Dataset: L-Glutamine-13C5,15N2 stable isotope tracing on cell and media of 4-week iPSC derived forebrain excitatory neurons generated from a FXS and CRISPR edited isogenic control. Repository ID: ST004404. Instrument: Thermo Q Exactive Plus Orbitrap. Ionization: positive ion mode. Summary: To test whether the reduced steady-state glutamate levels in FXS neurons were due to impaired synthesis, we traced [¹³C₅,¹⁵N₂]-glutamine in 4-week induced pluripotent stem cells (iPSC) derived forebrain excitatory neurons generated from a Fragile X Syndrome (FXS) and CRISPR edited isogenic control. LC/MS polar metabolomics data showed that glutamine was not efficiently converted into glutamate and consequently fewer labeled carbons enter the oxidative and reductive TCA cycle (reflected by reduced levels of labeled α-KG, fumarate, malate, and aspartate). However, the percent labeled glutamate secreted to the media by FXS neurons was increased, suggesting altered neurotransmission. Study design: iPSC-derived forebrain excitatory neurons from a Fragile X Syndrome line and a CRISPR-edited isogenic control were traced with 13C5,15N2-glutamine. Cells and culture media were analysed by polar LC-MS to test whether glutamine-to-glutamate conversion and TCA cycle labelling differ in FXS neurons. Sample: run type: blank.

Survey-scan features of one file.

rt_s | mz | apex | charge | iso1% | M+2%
893 | 221.017 | 6.2e4 | - | - | -
893 | 232.118 | 5.3e4 | - | - | -
893 | 256.984 | 4.1e4 | - | - | -
893 | 284.927 | 3.9e4 | - | - | -
895 | 94.046 | 9.2e4 | - | - | -
895 | 191.180 | 5.6e4 | - | - | -
895 | 105.070 | 5.1e4 | - | - | -
895 | 122.060 | 4.4e4 | - | - | -
895 | 218.896 | 4.3e4 | - | - | -
895 | 180.138 | 3.6e4 | - | - | -
896 | 127.123 | 5.4e4 | - | - | -
896 | 326.280 | 4.7e4 | - | - | -
896 | 258.243 | 4.2e4 | - | - | -
896 | 122.970 | 4.1e4 | - | - | -
896 | 115.076 | 3.6e4 | - | - | -
898 | 182.118 | 5.7e4 | - | - | -
898 | 383.217 | 5.4e4 | - | - | -
898 | 185.129 | 4.3e4 | - | - | -
898 | 158.093 | 4.1e4 | - | - | -
898 | 124.004 | 4.0e4 | - | - | -
898 | 388.181 | 3.7e4 | - | - | -
899 | 211.097 | 5.3e4 | - | - | -
899 | 209.154 | 4.6e4 | - | - | -
899 | 133.101 | 4.5e4 | - | - | -
899 | 198.128 | 4.2e4 | - | - | -
899 | 107.086 | 3.6e4 | - | - | -
900 | 157.989 | 5.2e4 | - | - | -
900 | 88.073 | 5.1e4 | - | - | -
900 | 176.092 | 4.3e4 | - | - | -
900 | 254.175 | 3.8e4 | - | - | -
902 | 291.640 | 6.5e4 | - | - | -
902 | 280.984 | 6.5e4 | - | - | -
902 | 145.934 | 5.1e4 | - | - | -
902 | 112.040 | 4.4e4 | - | - | -
902 | 194.154 | 4.0e4 | - | - | -
902 | 185.117 | 3.3e4 | - | - | -
903 | 274.057 | 3.6e4 | - | - | -
905 | 137.984 | 1.4e5 | - | - | -
905 | 260.912 | 3.8e4 | - | - | -
906 | 171.157 | 4.1e4 | - | - | -
906 | 150.103 | 3.6e4 | - | - | -
908 | 97.077 | 4.5e5 | - | - | -
908 | 266.080 | 4.8e4 | - | - | -
908 | 135.081 | 4.4e4 | - | - | -
908 | 174.149 | 3.8e4 | - | - | -
908 | 290.884 | 3.6e4 | - | - | -
909 | 78.956 | 7.4e4 | - | - | -
909 | 219.983 | 4.6e4 | - | - | -
909 | 128.090 | 4.5e4 | - | - | -
909 | 172.146 | 4.2e4 | - | - | -
909 | 365.207 | 4.2e4 | - | - | -
909 | 138.103 | 4.1e4 | - | - | -
909 | 123.007 | 3.9e4 | - | - | -
909 | 126.103 | 3.8e4 | - | - | -
911 | 251.147 | 6.6e4 | - | - | -
911 | 164.107 | 4.8e4 | - | - | -
911 | 189.123 | 4.5e4 | - | - | -
911 | 96.056 | 3.5e4 | - | - | -
911 | 108.056 | 3.5e4 | - | - | -
912 | 222.149 | 5.2e4 | - | - | -
912 | 226.180 | 4.6e4 | - | - | -
912 | 182.093 | 4.5e4 | - | - | -
912 | 175.098 | 3.6e4 | - | - | -
914 | 127.059 | 4.6e4 | - | - | -
914 | 142.098 | 3.6e4 | - | - | -
915 | 195.088 | 4.5e4 | - | - | -
915 | 184.097 | 4.3e4 | - | - | -
915 | 141.091 | 3.6e4 | - | - | -
916 | 74.095 | 1.1e5 | - | - | -
916 | 110.097 | 4.6e4 | - | - | -
916 | 96.064 | 4.0e4 | - | - | -
916 | 198.128 | 3.7e4 | - | - | -
918 | 241.180 | 5.5e4 | - | - | -
918 | 75.064 | 5.5e4 | - | - | -
918 | 285.200 | 4.0e4 | - | - | -
918 | 107.086 | 4.0e4 | - | - | -
918 | 212.128 | 3.9e4 | - | - | -
918 | 140.021 | 3.6e4 | - | - | -
919 | 297.960 | 9.7e4 | - | - | -
919 | 251.174 | 7.7e4 | - | - | -
919 | 164.092 | 5.3e4 | - | - | -
919 | 171.077 | 4.2e4 | - | - | -
919 | 193.122 | 4.1e4 | - | - | -
919 | 196.126 | 3.8e4 | - | - | -
919 | 213.094 | 3.5e4 | - | - | -
921 | 192.138 | 4.6e4 | - | - | -
922 | 112.062 | 3.6e4 | - | - | -
922 | 124.004 | 3.5e4 | - | - | -
924 | 351.937 | 6.5e4 | - | - | -
924 | 313.176 | 5.3e4 | - | - | -
924 | 188.092 | 4.9e4 | - | - | -
924 | 204.087 | 4.6e4 | - | - | -
924 | 198.149 | 3.5e4 | - | - | -
925 | 311.269 | 4.2e4 | - | - | -
927 | 309.227 | 5.9e4 | - | - | -
927 | 211.108 | 5.1e4 | - | - | -
927 | 183.149 | 4.0e4 | - | - | -
927 | 285.181 | 4.0e4 | - | - | -
927 | 218.896 | 3.0e4 | - | - | -
928 | 103.131 | 5.3e4 | - | - | -
